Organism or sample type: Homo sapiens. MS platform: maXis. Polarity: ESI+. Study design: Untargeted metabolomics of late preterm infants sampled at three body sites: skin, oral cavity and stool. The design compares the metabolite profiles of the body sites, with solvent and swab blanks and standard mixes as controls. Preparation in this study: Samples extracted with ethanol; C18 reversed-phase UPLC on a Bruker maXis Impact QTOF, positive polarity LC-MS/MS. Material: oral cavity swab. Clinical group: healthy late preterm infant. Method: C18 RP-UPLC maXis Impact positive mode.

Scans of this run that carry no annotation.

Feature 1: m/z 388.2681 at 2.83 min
87.0474 7.0, 89.0638 100.0, 90.0668 6.1, 95.0883 3.2, 105.0381 2.0, 107.0734 3.1, 123.0851 2.7, 133.0914 69.1, 134.0945 5.3, 135.0931 2.0, 135.1232 2.4, 137.1039 2.6, 153.0625 2.3, 161.1355 1.9, 167.0800 1.9, 175.1003 2.4, 177.1197 19.4, 178.1218 2.7, 189.1307 2.4, 221.1453 3.3, 327.2115 4.2, 371.2392 6.9

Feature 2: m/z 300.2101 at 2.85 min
81.0741 13.5, 84.0840 17.6, 85.0685 14.6, 99.0472 22.0, 102.0950 26.0, 115.0433 25.2, 123.1218 47.7, 126.0599 10.4, 143.0996 69.4, 145.0560 56.5, 156.1069 9.3, 159.0708 53.6, 162.0811 14.3, 169.1038 9.5, 193.0574 10.2, 202.1155 100.0, 203.1187 15.7, 216.1306 81.2, 217.1333 8.8, 227.1487 22.7, 245.1603 42.0, 246.1599 8.3

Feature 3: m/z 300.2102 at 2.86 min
81.0734 10.5, 84.0850 14.3, 85.0679 7.6, 99.0483 30.2, 101.0269 6.7, 102.0953 21.3, 115.0436 17.6, 116.1107 6.7, 123.1214 37.9, 126.0599 11.9, 143.0999 57.6, 145.0549 53.4, 156.1098 8.6, 159.0708 53.2, 162.0816 8.0, 181.0581 7.6, 202.1151 100.0, 203.1176 8.9, 216.1313 79.5, 227.1473 16.4, 245.1591 26.7, 249.1206 7.2

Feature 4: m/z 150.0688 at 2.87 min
77.0424 21.2, 95.0529 32.7, 96.0551 4.9, 105.0391 100.0, 106.0422 5.8, 150.0701 2.6

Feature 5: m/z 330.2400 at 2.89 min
81.0733 1.1, 84.0852 1.4, 105.0378 27.0, 106.0398 1.6, 115.0428 1.6, 116.1113 13.9, 123.1211 4.7, 142.1297 2.2, 149.0656 100.0, 150.0694 4.8, 330.2402 2.7

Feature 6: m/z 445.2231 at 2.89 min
111.0476 10.4, 119.0896 5.9, 133.0947 5.1, 145.1062 7.5, 147.0847 7.2, 159.0869 6.4, 159.1223 7.3, 171.1221 5.4, 175.0829 10.1, 187.1188 12.6, 189.0979 6.2, 193.0936 31.5, 199.1179 8.8, 201.1344 8.0, 211.1208 7.1, 217.1298 13.2, 229.1303 6.9, 233.0868 17.5, 247.1427 18.6, 248.1460 5.1, 265.1534 100.0, 266.1566 14.2

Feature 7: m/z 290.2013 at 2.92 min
81.0733 25.5, 84.0843 13.2, 99.0477 17.9, 101.0279 11.1, 102.0955 73.1, 103.0964 6.0, 105.0389 11.9, 109.1061 8.3, 111.0873 10.4, 123.1231 55.6, 128.1109 11.2, 143.1017 6.0, 145.0555 95.6, 154.1280 22.4, 155.1351 6.0, 162.0830 6.1, 202.1157 100.0, 203.1192 18.1, 215.0314 7.0, 228.1299 7.5, 245.1613 6.9, 247.0933 5.8

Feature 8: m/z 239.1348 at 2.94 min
79.0565 13.0, 89.0428 8.8, 91.0579 6.8, 105.0380 29.2, 105.0747 6.9, 107.0531 6.6, 108.0488 14.2, 109.0568 22.5, 110.0650 6.3, 119.0885 8.6, 121.0699 7.1, 122.0655 9.4, 126.0597 8.2, 135.0495 100.0, 136.0814 15.6, 161.1034 9.7, 163.0833 8.8, 179.0784 9.8, 192.1459 24.0, 220.1414 60.1, 221.1414 11.4, 239.1350 29.4

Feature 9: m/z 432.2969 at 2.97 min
87.0482 4.6, 89.0636 88.2, 90.0673 4.6, 105.0401 1.6, 107.0751 2.3, 131.0752 3.1, 133.0914 100.0, 134.0937 5.8, 175.1042 2.5, 177.1189 31.9, 178.1229 2.9, 219.0663 1.1, 221.1486 6.3, 227.1163 1.2, 231.0619 2.1, 249.0752 2.2, 275.0909 1.1, 283.1852 1.9, 327.2120 2.0, 371.2437 4.2, 415.2708 13.0, 416.2742 2.2

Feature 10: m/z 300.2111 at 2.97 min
81.0736 20.1, 84.0846 15.0, 95.0887 5.5, 99.0484 13.9, 102.0956 86.1, 103.0993 6.6, 115.0437 13.9, 123.1222 54.2, 124.1252 5.5, 128.1126 9.8, 145.0556 52.6, 146.0591 4.4, 159.0717 23.8, 193.1465 13.4, 202.1155 100.0, 203.1187 9.0, 213.0510 6.5, 216.1319 35.4, 217.1352 4.0, 228.1327 4.8, 231.0623 15.4, 249.0747 10.0

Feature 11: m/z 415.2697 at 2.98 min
81.0737 5.1, 84.0852 4.3, 89.0637 33.4, 90.0683 2.5, 99.0467 2.4, 102.0957 6.6, 115.0436 7.6, 123.1223 21.8, 124.1281 2.9, 133.0914 21.9, 145.0558 30.6, 159.0740 4.2, 162.0815 3.4, 177.1192 3.9, 202.1157 100.0, 203.1203 12.8, 216.1323 19.9, 228.1328 4.0, 239.1353 13.9, 241.1137 5.0, 249.0728 4.2, 413.2290 4.1

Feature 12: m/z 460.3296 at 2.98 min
89.0631 5.5, 133.0917 7.3, 177.1195 2.5, 210.1253 2.3, 213.0530 10.0, 229.0846 6.0, 231.0628 35.5, 232.0686 2.7, 247.0959 10.8, 249.0748 60.8, 250.0770 3.8, 251.0953 2.6, 271.1250 2.2, 283.1600 5.0, 287.0917 37.9, 288.0971 4.0, 305.1029 100.0, 306.1060 14.4, 396.1690 2.3, 415.2699 3.9, 440.1925 6.0, 458.2085 4.8

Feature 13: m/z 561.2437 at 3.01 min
149.0673 4.2, 167.0759 8.6, 213.0525 12.8, 217.0932 4.5, 231.0627 45.3, 232.0676 3.9, 249.0758 100.0, 250.0795 8.3, 277.0805 8.5, 283.1610 5.0, 305.1028 4.6, 307.1288 4.8, 311.1612 4.2, 337.1182 73.8, 338.1225 9.7, 383.1685 4.7, 385.1812 4.7, 387.1477 94.6, 388.1513 14.7, 389.1624 5.9, 405.1544 5.8, 527.1760 4.0

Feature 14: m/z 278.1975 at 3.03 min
81.0743 15.7, 84.0844 11.6, 86.1000 8.5, 95.0905 10.1, 99.0478 26.4, 101.0275 8.2, 102.0939 7.5, 103.0590 10.2, 105.0417 7.3, 108.0489 10.6, 115.0432 10.7, 120.0856 100.0, 121.0897 9.7, 123.1218 36.5, 124.0908 15.9, 145.0558 57.3, 159.0723 14.8, 171.1310 17.0, 202.1154 85.8, 204.0521 7.8, 216.1303 20.6, 258.1820 9.9

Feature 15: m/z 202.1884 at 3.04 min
81.0751 11.7, 91.0589 10.0, 93.0721 6.1, 95.0908 12.1, 98.9807 6.3, 99.0845 8.1, 105.0763 7.9, 107.0888 7.8, 109.0683 8.9, 125.0603 5.1, 143.1130 100.0, 144.1185 7.1

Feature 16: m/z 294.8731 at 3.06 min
81.0734 23.2, 84.0861 18.0, 85.0695 15.0, 95.0899 13.6, 99.0495 22.4, 102.0955 26.2, 123.1228 29.2, 143.0997 31.3, 145.0558 71.6, 151.0259 13.3, 159.0745 19.2, 159.9886 15.8, 162.0841 15.1, 169.1053 12.2, 202.1162 100.0, 215.0383 16.7, 216.1328 44.2, 217.0851 12.9, 227.1483 18.5, 233.0577 13.4, 235.0930 14.8, 245.1585 22.6

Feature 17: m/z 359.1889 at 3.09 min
95.0532 3.7, 105.0382 100.0, 106.0410 5.2, 111.0855 3.5, 137.0659 10.3, 149.0655 4.4, 151.0823 4.6, 153.0986 3.2, 161.0646 10.0, 161.1030 4.0, 163.0823 82.7, 164.0844 10.1, 181.0564 4.9, 189.0987 9.5, 199.0711 5.2, 207.1089 4.5, 215.0691 7.0, 217.0835 10.9, 233.0787 10.0, 235.0930 15.5, 253.1330 3.9, 285.0779 3.1

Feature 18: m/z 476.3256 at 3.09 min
87.0490 3.9, 89.0638 73.1, 90.0674 3.4, 107.0742 2.6, 131.0756 3.5, 133.0915 100.0, 134.0953 6.4, 175.1035 3.0, 177.1194 36.2, 178.1230 3.9, 216.1316 4.1, 221.1469 5.4, 239.1576 2.2, 265.1559 1.5, 267.1663 2.5, 283.1855 1.3, 327.2123 2.0, 371.2440 2.3, 415.2678 2.8, 459.2981 16.7, 460.3015 4.7, 461.3065 1.2

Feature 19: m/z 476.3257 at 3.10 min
87.0480 5.8, 89.0641 93.2, 90.0676 6.3, 107.0751 2.4, 131.0741 2.3, 133.0919 100.0, 134.0955 8.4, 159.0732 3.3, 175.1033 3.5, 177.1196 36.7, 178.1226 2.4, 216.1334 6.1, 221.1490 5.5, 233.0856 2.8, 249.1223 3.6, 260.1248 3.3, 265.1521 3.8, 267.1680 4.1, 371.2422 1.7, 415.2701 2.6, 459.2986 16.1, 460.3055 3.1

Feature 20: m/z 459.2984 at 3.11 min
89.0636 100.0, 133.0916 82.9, 134.0944 9.7, 149.0647 8.8, 167.0784 7.1, 177.1205 29.0, 181.0531 5.7, 187.0887 5.4, 200.0510 5.6, 233.0879 15.2, 246.1499 6.5, 247.0999 7.9, 249.1186 15.0, 251.1338 10.9, 261.1210 7.0, 287.0940 6.0

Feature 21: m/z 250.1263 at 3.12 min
116.0667 20.3, 128.0677 44.3, 129.0749 77.0, 131.0919 53.4, 141.0757 47.6, 142.0824 36.3, 144.0626 51.0, 145.0710 31.1, 146.0779 22.7, 155.0652 19.7, 157.0723 50.8, 158.0782 26.4, 159.0873 100.0, 161.0669 24.9, 170.0800 49.8, 171.0871 30.1, 173.0669 30.3, 187.0834 43.7, 189.0621 25.0, 203.0790 52.2, 204.0857 57.4, 233.1741 28.1

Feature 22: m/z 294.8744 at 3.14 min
81.0736 37.4, 84.0853 21.4, 95.0912 10.0, 99.0497 28.0, 101.0281 8.0, 102.0960 70.1, 115.0445 11.8, 123.1220 71.3, 128.1136 8.8, 143.1011 10.2, 145.0555 77.3, 151.0465 5.9, 159.0726 25.0, 162.0830 6.9, 193.1482 7.9, 202.1163 100.0, 203.1181 11.6, 216.1329 47.1, 217.1364 6.3, 227.1491 11.4, 228.1328 7.5, 245.1566 7.5

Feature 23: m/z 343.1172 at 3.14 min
99.0495 2.9, 105.0382 75.6, 106.0409 4.3, 123.0505 3.8, 140.0535 12.3, 153.0616 6.6, 155.0775 4.0, 163.0504 3.2, 163.0826 71.2, 164.0859 10.6, 165.0996 2.4, 171.0725 2.8, 175.1214 2.2, 181.0580 100.0, 182.0610 8.6, 199.0684 2.8, 202.1138 2.4, 215.0306 2.1, 260.1244 2.1, 277.2013 3.9, 323.2137 3.3, 341.2090 10.7

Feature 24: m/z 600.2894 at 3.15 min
151.0450 2.7, 163.0819 5.2, 167.0786 13.4, 181.0576 7.9, 219.1115 2.8, 233.1255 3.2, 237.1228 3.8, 249.1228 100.0, 250.1255 12.8, 251.1351 3.4, 267.1361 4.0, 283.1628 17.8, 284.1677 4.6, 291.1282 3.0, 321.1454 2.7, 337.1202 9.1, 338.1240 3.7, 339.1522 2.3, 339.1938 2.9, 341.2116 2.4, 365.1469 4.2, 405.2096 2.8

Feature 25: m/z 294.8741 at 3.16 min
81.0736 33.7, 84.0845 33.5, 95.0883 12.0, 99.0483 25.3, 102.0964 88.8, 105.0387 8.8, 123.1226 72.9, 124.1245 16.5, 125.0649 8.4, 128.1135 10.3, 143.1011 7.7, 145.0562 83.5, 151.0461 11.9, 156.1087 10.2, 159.0724 37.3, 197.0237 11.5, 202.1158 100.0, 203.1225 13.2, 216.1315 32.5, 217.1364 9.6, 228.1335 10.9, 293.1499 8.7

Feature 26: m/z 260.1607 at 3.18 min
95.0554 11.8, 99.0478 16.3, 105.0400 13.8, 105.0744 14.7, 109.0709 11.8, 119.0922 17.2, 123.0867 31.2, 133.1058 26.6, 137.1023 17.7, 147.0863 19.1, 149.1026 21.4, 150.9899 100.0, 151.1195 20.6, 151.9936 12.0, 161.1034 46.8, 169.0016 53.2, 179.1144 45.4, 183.1096 13.6, 192.0178 17.9, 207.1114 28.2, 212.9939 16.1, 215.0321 12.2

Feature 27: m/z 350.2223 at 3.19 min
81.0743 11.9, 84.0861 9.1, 99.0490 19.8, 102.0953 13.2, 115.0436 9.3, 123.1215 39.6, 125.0668 6.4, 140.1489 5.9, 143.1009 52.6, 145.0562 47.4, 153.0616 5.7, 156.1075 10.9, 159.0721 29.7, 184.1423 4.8, 202.1157 100.0, 203.1213 9.0, 216.1320 44.4, 217.1356 6.1, 228.1330 7.2, 245.1580 9.0, 250.1658 6.5, 324.2307 8.0

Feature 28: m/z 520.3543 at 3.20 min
87.0481 5.3, 89.0639 60.3, 90.0672 2.8, 107.0767 1.9, 131.0770 3.4, 133.0920 100.0, 134.0953 7.2, 175.1042 2.7, 177.1197 36.0, 178.1237 4.0, 219.1130 1.7, 221.1469 7.9, 265.1750 3.6, 267.1656 1.5, 283.1879 2.3, 291.1344 1.5, 337.1186 2.7, 415.2712 1.8, 459.2988 2.1, 503.3278 15.5, 504.3300 4.2, 520.3564 1.9

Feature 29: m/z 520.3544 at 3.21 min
87.0482 5.8, 89.0639 82.7, 90.0684 3.4, 107.0752 3.2, 131.0757 4.2, 133.0918 100.0, 134.0958 10.6, 175.1038 3.0, 177.1204 38.5, 178.1230 4.5, 181.0555 1.9, 221.1479 7.0, 265.1541 2.4, 291.1339 1.8, 295.1619 2.1, 309.2053 1.8, 337.1176 4.5, 415.2734 2.0, 459.3010 2.5, 503.3296 20.9, 504.3317 4.2, 520.3508 2.5

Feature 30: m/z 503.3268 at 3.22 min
87.0499 7.6, 89.0638 100.0, 90.0666 6.2, 107.0745 6.4, 125.0656 4.6, 133.0912 76.2, 134.0929 7.1, 149.0668 4.7, 177.1205 23.7, 181.0576 8.7, 251.1349 9.6, 257.1074 4.4, 261.1208 15.2, 265.1129 6.5, 265.1559 12.6, 267.1703 6.6, 275.0903 5.6, 279.1308 5.7, 291.1348 5.7, 293.1456 5.4, 295.1635 6.1, 337.1180 4.8

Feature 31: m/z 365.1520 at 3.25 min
93.0708 5.1, 109.0705 7.8, 131.0932 5.0, 133.1060 5.9, 137.0538 5.6, 167.0778 100.0, 168.0816 9.8, 178.0651 6.4, 229.0828 5.9, 247.0925 6.0, 251.1380 6.7, 275.0907 5.2, 277.1059 5.5, 301.1234 6.4, 347.1640 5.9, 349.1780 7.4, 351.2380 7.3, 363.1525 7.7, 365.1553 45.4

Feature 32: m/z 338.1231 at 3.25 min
98.9804 41.4, 110.9802 21.0, 116.9919 20.2, 128.9921 21.2, 136.0686 15.4, 147.0039 21.3, 159.0028 20.1, 159.0870 16.6, 167.0782 39.8, 181.0952 22.8, 187.0838 45.5, 189.0151 27.6, 204.0889 16.7, 219.1129 25.9, 224.0809 15.7, 229.0510 17.5, 232.0377 14.9, 239.0857 19.4, 247.0600 18.2, 249.1234 100.0, 250.1245 17.2, 338.1228 26.4

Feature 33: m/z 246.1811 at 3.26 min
116.0656 22.9, 125.0647 34.0, 128.0681 53.1, 129.0759 87.4, 131.0917 31.5, 141.0763 73.1, 142.0844 40.7, 144.0638 58.7, 145.0713 32.4, 146.0781 22.9, 157.0724 64.6, 159.0880 100.0, 170.0801 55.1, 171.0882 38.8, 173.0651 21.7, 175.0836 23.8, 187.0842 36.3, 189.0635 24.4, 189.1009 21.5, 203.0784 56.2, 204.0872 54.1, 216.0868 20.2

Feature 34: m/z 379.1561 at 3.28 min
137.0653 7.1, 147.0521 8.8, 149.0691 10.4, 151.0824 11.7, 153.0626 6.7, 154.0723 7.8, 159.0815 11.8, 167.0746 18.7, 173.1041 8.9, 179.0778 43.9, 181.0575 100.0, 181.0923 10.5, 201.1023 14.6, 202.1143 16.1, 207.0748 52.9, 213.1032 8.3, 216.1338 10.1, 221.1321 7.4, 233.1274 6.8, 241.0986 6.6, 249.1250 28.6, 301.1231 7.3

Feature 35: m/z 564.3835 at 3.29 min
87.0488 5.5, 89.0645 63.9, 90.0675 3.5, 107.0768 2.2, 131.0769 4.4, 133.0922 100.0, 134.0954 7.8, 175.1054 4.6, 177.1205 42.7, 178.1237 4.2, 221.1479 8.2, 249.1246 1.7, 265.1769 3.6, 323.1599 1.6, 327.2170 1.6, 337.1200 4.5, 365.1538 2.2, 371.2445 1.7, 503.3267 1.8, 547.3563 21.1, 548.3593 5.3, 564.3838 5.2

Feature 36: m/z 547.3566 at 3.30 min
87.0488 5.4, 89.0641 90.2, 90.0671 5.4, 107.0739 3.6, 117.0976 2.9, 131.0752 4.1, 133.0922 100.0, 134.0960 11.5, 175.1054 4.8, 177.1211 34.6, 181.0587 10.2, 182.0600 3.2, 221.1484 5.4, 233.0872 6.3, 249.1250 8.3, 265.1528 3.1, 283.1659 3.0, 285.1445 6.0, 307.1642 7.5, 337.1196 50.1, 338.1255 12.2, 545.2333 3.5

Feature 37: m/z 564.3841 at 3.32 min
89.0644 70.4, 133.0923 100.0, 134.0956 6.6, 175.1057 6.9, 177.1202 32.3, 181.0574 7.3, 221.1470 5.2, 245.0812 7.7, 249.1224 11.9, 261.0528 5.7, 263.0932 9.2, 267.1699 24.0, 301.1092 7.2, 307.1637 10.3, 317.0804 5.1, 319.1208 31.8, 323.1609 10.4, 337.1198 16.6, 365.1508 6.8, 547.3551 18.5, 548.3536 5.2, 564.3838 6.4

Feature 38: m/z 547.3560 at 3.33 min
89.0642 35.1, 133.0937 24.9, 177.1182 7.1, 181.0581 10.3, 227.1747 7.3, 233.0890 18.1, 245.0806 13.2, 263.0929 30.4, 267.1678 80.5, 268.1741 8.6, 283.1657 7.8, 285.1441 14.1, 301.1075 33.3, 301.1444 17.7, 305.1508 9.2, 307.1272 10.2, 307.1647 43.7, 319.1208 93.8, 320.1255 12.4, 337.1191 100.0, 338.1274 7.3, 545.2844 19.8

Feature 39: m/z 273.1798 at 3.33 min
105.0388 9.0, 105.0750 12.8, 107.0911 12.3, 109.0707 7.4, 123.0903 5.4, 125.0693 6.4, 131.0910 6.1, 133.1065 11.7, 137.0676 6.8, 142.0754 7.1, 151.0809 15.1, 151.1190 10.2, 157.1067 7.1, 161.0175 5.5, 163.1193 5.6, 165.0759 5.3, 175.1194 7.1, 191.1119 5.0, 203.0699 6.1, 207.0961 6.4, 215.0331 11.2, 273.1794 100.0

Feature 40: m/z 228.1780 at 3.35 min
71.0535 17.9, 79.0585 16.3, 81.0743 23.2, 85.0699 18.9, 91.0590 26.0, 93.0742 34.3, 95.0907 47.7, 97.0696 43.1, 99.0495 19.7, 105.0390 28.8, 105.0748 38.4, 107.0906 37.2, 109.0696 21.7, 109.1065 100.0, 121.1070 17.8, 123.0863 65.8, 123.1224 21.9, 133.1072 48.1, 149.0654 18.1, 149.1386 21.4, 151.1191 83.8, 215.0315 15.2

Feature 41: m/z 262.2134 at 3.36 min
81.0759 15.7, 97.0680 15.4, 99.0492 16.3, 105.0400 23.5, 107.0895 20.4, 109.1061 71.5, 119.0919 14.6, 123.0866 94.6, 123.1240 15.1, 127.1162 19.7, 133.1081 36.8, 135.0893 17.6, 141.0993 14.7, 149.1032 15.4, 149.1398 36.2, 151.1186 100.0, 169.1308 21.4, 173.1417 22.4, 191.1507 20.5, 197.0212 20.1, 209.1626 63.9, 215.0337 20.5

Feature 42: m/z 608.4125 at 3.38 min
87.0484 4.0, 89.0645 53.9, 90.0679 3.2, 107.0745 1.8, 117.0963 1.9, 131.0758 4.7, 133.0923 100.0, 134.0958 7.7, 175.1050 5.1, 177.1207 43.0, 178.1245 4.3, 221.1488 9.1, 265.1768 3.8, 267.1690 30.5, 268.1743 4.2, 309.2055 3.4, 353.2320 1.9, 365.1539 5.3, 547.3554 2.2, 591.3856 20.7, 592.3903 6.0, 608.4119 8.1

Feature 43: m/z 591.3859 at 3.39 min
87.0488 7.3, 89.0645 67.3, 90.0668 3.8, 131.0765 2.5, 133.0925 100.0, 134.0956 5.2, 175.1041 2.8, 177.1209 31.3, 181.0584 2.9, 221.1488 4.5, 247.0983 2.3, 267.1694 19.2, 275.0995 5.7, 279.1305 2.2, 301.1424 2.7, 315.1707 2.7, 321.1833 2.4, 337.1187 3.1, 343.1616 2.1, 346.1347 3.2, 349.1777 2.3, 351.1936 6.9

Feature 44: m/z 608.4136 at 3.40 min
87.0482 3.9, 89.0647 36.5, 90.0687 2.0, 131.0766 2.1, 133.0925 59.8, 134.0960 4.5, 175.1042 2.3, 177.1207 23.7, 181.0587 2.2, 221.1499 4.6, 265.1770 2.2, 267.1699 100.0, 268.1728 11.9, 363.1523 2.0, 365.1537 12.5, 365.2064 2.1, 366.1583 3.1, 367.1889 3.5, 367.2290 3.0, 591.3849 11.1, 592.3912 2.2, 608.4131 4.8

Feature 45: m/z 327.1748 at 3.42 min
121.0721 7.9, 122.0429 6.0, 131.0556 19.4, 133.0716 14.2, 135.0874 11.0, 137.0660 100.0, 138.0693 10.0, 145.0728 9.6, 151.0838 8.0, 163.0837 25.4, 175.0343 6.4, 181.0610 9.3, 185.0574 8.8, 203.0686 12.4, 211.0746 6.5, 215.0699 10.5, 221.0799 6.3, 229.0859 17.9, 247.0969 30.9, 283.1355 19.3, 301.1464 28.4, 325.2127 36.5

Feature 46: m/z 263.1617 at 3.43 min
79.0590 12.6, 81.0750 10.3, 83.0546 4.5, 83.0903 38.7, 91.0589 5.2, 93.0751 6.0, 97.1062 74.6, 107.0908 38.4, 111.0866 4.7, 123.0865 8.0, 125.1023 100.0, 126.1065 6.1, 133.1059 4.4, 135.0866 12.4, 143.1125 4.4, 151.1182 5.3, 153.0990 9.3, 171.1101 23.0, 189.1213 35.2, 209.1665 5.1, 227.1383 21.9, 245.1502 9.3

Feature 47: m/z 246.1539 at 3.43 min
79.0593 32.7, 81.0750 42.2, 83.0521 10.8, 83.0901 65.2, 91.0594 9.4, 93.0747 10.3, 95.0535 10.4, 97.1065 98.2, 98.1088 7.6, 105.0745 9.3, 107.0906 53.1, 108.0937 10.9, 117.0761 12.2, 125.1024 100.0, 126.1042 9.6, 135.0878 14.8, 143.1121 5.6, 153.0986 6.6, 167.1160 6.3, 171.1103 20.0, 189.1225 20.9, 227.1383 15.0

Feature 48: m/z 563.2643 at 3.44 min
227.0690 4.6, 245.0825 13.9, 246.0823 1.3, 247.1057 5.9, 261.0553 1.3, 263.0927 25.3, 264.0972 2.9, 267.1700 3.7, 281.1017 1.8, 285.1438 2.3, 299.1068 1.2, 301.1107 36.5, 302.1149 5.0, 303.1125 1.3, 305.1469 2.0, 317.0847 2.2, 319.1215 100.0, 320.1259 14.4, 321.1280 3.5, 323.1118 1.6, 337.1211 3.8, 563.2620 5.8

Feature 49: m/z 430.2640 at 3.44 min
81.0765 3.6, 99.0495 5.8, 102.0974 3.9, 115.0453 14.4, 123.1239 15.9, 149.0652 3.6, 159.0736 29.5, 167.0785 15.1, 176.1004 5.1, 181.0581 5.1, 216.1328 100.0, 217.1381 9.9, 227.0673 5.2, 242.1474 5.6, 245.0810 19.1, 247.0979 3.8, 263.0922 28.9, 301.1105 14.1, 319.1213 29.0, 320.1265 6.2, 427.2931 3.3, 430.2639 6.4

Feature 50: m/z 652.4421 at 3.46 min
87.0489 5.3, 89.0645 53.4, 90.0675 2.2, 131.0766 6.6, 133.0925 100.0, 134.0968 7.2, 175.1061 6.4, 177.1208 47.4, 178.1243 4.1, 219.1329 1.9, 221.1489 11.0, 265.1770 4.0, 283.1891 1.6, 307.1667 1.9, 309.2042 3.7, 337.1214 44.2, 338.1246 7.0, 353.2340 2.8, 591.3848 2.2, 635.4143 23.5, 636.4166 7.7, 652.4438 12.4

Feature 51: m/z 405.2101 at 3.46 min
107.0538 3.1, 131.0552 5.0, 133.0713 4.4, 135.0860 2.1, 147.0531 2.4, 149.0657 2.1, 151.0844 2.2, 152.0546 2.0, 161.0678 8.4, 163.0835 7.1, 167.0788 100.0, 168.0816 13.8, 175.0831 2.2, 179.0775 2.3, 181.0933 2.8, 187.0861 3.1, 193.0953 12.2, 194.1008 2.3, 201.1007 2.0, 207.1107 2.5, 219.1131 3.7, 237.1261 2.8

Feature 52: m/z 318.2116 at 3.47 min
73.0329 9.5, 89.0647 18.7, 99.0506 12.1, 105.0384 56.2, 106.0428 25.3, 123.0878 10.7, 133.0935 14.7, 149.0672 100.0, 150.0711 90.8, 151.0769 9.1, 165.0989 9.0, 167.0404 26.4, 167.0782 32.7, 168.0860 9.6, 181.0604 14.1, 183.1138 14.9, 193.0965 19.9, 202.1172 10.0, 240.0958 17.8, 245.0480 9.2, 247.0967 9.3, 316.3004 9.0

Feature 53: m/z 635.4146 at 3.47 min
87.0473 13.6, 89.0644 71.7, 133.0920 100.0, 134.0957 11.0, 175.1062 12.0, 177.1210 41.7, 221.1484 10.1, 291.1344 37.9, 307.1681 22.3, 319.1249 11.2, 319.1682 8.3, 321.1473 36.6, 322.1464 9.4, 323.1588 13.1, 337.1190 24.3, 338.1259 8.9, 351.1949 30.2, 352.1964 10.0, 353.2113 20.3, 365.1488 17.5, 367.2256 10.6, 633.2836 11.9

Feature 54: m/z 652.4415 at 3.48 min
89.0645 19.4, 131.0761 2.0, 133.0923 31.1, 134.0947 1.5, 175.1046 1.7, 177.1215 12.7, 221.1493 2.8, 307.1670 10.9, 308.1699 2.1, 309.1838 1.7, 323.1623 1.5, 337.1207 100.0, 337.1782 2.0, 338.1234 17.5, 339.1296 3.9, 351.1955 3.2, 353.2102 2.9, 367.1906 2.4, 367.2249 2.6, 635.4151 5.7, 636.4208 2.0, 652.4434 3.4

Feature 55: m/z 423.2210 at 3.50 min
123.0506 4.6, 145.0726 5.0, 153.0018 4.0, 161.0691 7.4, 163.0825 8.8, 167.0782 100.0, 168.0826 10.1, 173.0684 7.2, 174.0715 7.7, 175.0845 5.2, 180.9984 5.6, 181.0942 5.5, 191.0772 5.4, 193.0980 6.0, 205.0978 6.5, 206.0991 4.2, 217.0944 8.4, 218.1026 6.5, 219.1091 6.0, 233.0844 4.0, 421.2061 6.1, 423.2152 16.9

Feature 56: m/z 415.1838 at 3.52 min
145.0724 1.3, 167.0775 2.1, 171.0404 1.7, 173.0679 4.7, 189.0531 4.3, 190.0715 1.4, 205.0958 4.3, 209.0591 5.7, 211.1040 1.0, 217.0965 3.5, 227.0695 28.8, 228.0734 2.5, 245.0817 90.4, 246.0844 8.6, 247.0858 2.1, 263.0932 100.0, 264.0972 10.4, 265.0972 1.8, 281.1038 6.3, 315.1006 1.5, 330.1259 1.2, 415.1835 5.9

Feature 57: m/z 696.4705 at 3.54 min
87.0487 6.5, 89.0641 48.5, 90.0681 3.0, 117.0977 2.7, 131.0769 5.8, 133.0926 100.0, 134.0959 6.3, 175.1042 5.2, 177.1211 43.1, 178.1242 3.6, 221.1495 7.2, 263.0925 2.8, 265.1766 4.2, 353.2303 2.9, 415.1856 3.8, 509.2325 4.4, 511.2463 11.7, 549.1851 10.8, 550.1899 2.9, 679.4437 18.2, 680.4426 5.6, 696.4703 15.2

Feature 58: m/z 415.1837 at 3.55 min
171.0420 1.7, 173.0693 3.0, 189.0515 4.4, 201.0554 1.4, 207.0681 2.2, 209.0585 5.6, 227.0703 33.1, 228.0775 2.2, 233.0909 1.6, 245.0261 1.6, 245.0810 89.9, 246.0859 9.3, 247.0838 1.9, 261.0558 2.4, 263.0927 100.0, 264.0972 9.3, 265.0957 1.6, 281.1038 6.7, 286.1048 1.3, 413.2310 2.0, 413.2805 1.3, 415.1859 8.4

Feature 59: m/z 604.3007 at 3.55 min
163.0829 1.3, 167.0785 1.2, 181.0582 7.2, 227.0698 6.4, 245.0819 31.0, 246.0848 3.1, 263.0930 71.6, 264.0956 7.0, 265.1533 3.9, 267.0825 1.7, 267.1696 1.2, 281.1045 7.2, 291.1328 1.8, 307.1669 3.3, 337.1196 3.0, 365.1548 3.8, 415.1839 100.0, 416.1873 19.5, 417.1855 5.0, 419.1799 1.5, 433.1957 4.9, 434.1995 1.5

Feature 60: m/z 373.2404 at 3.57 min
95.0900 14.9, 107.0903 13.1, 109.0712 8.8, 109.1072 77.2, 119.0914 16.4, 121.1075 7.4, 123.0865 18.7, 123.1227 11.4, 133.1076 18.5, 135.1240 100.0, 136.1272 9.7, 137.1035 35.9, 149.1398 13.9, 151.1199 14.3, 151.1561 30.5, 153.1357 7.8, 165.1704 11.7, 175.1576 51.5, 176.1609 7.3, 193.1682 85.1, 194.1716 9.0, 211.1798 68.3

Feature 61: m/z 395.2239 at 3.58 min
89.0657 3.0, 95.0908 2.7, 109.1068 4.1, 149.0668 4.3, 151.0492 2.7, 167.0430 2.7, 178.0704 3.1, 182.0618 2.6, 209.1288 3.0, 229.0934 2.7, 245.0806 5.6, 247.0670 2.4, 263.0965 2.5, 299.1266 2.7, 377.2203 2.9, 393.1674 3.6, 393.2090 12.9, 393.2482 8.1, 395.2233 100.0

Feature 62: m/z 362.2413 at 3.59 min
58.0476 6.4, 73.0324 25.7, 80.0603 14.8, 87.0478 17.2, 89.0650 80.4, 102.0734 16.6, 105.0394 100.0, 106.0426 5.9, 107.0550 14.8, 107.0818 6.3, 111.0868 5.3, 123.0866 5.9, 124.0876 8.5, 125.1016 5.1, 133.0927 43.3, 159.1089 6.6, 163.0839 92.8, 163.1200 5.6, 164.0872 16.3, 177.1201 13.9, 189.1208 6.9, 309.1196 5.8

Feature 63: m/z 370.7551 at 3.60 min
73.0321 15.0, 80.0608 12.6, 87.0490 8.6, 89.0650 100.0, 90.0676 6.4, 102.0729 16.3, 107.0540 9.9, 109.1073 20.1, 125.0667 7.2, 133.0933 59.1, 135.1243 32.0, 137.1039 10.8, 151.0843 10.3, 153.0647 6.8, 175.1589 15.0, 177.1220 31.5, 193.1693 20.1, 211.1796 8.7, 368.1901 8.0, 368.2277 13.8, 369.2026 9.3, 369.2456 10.4
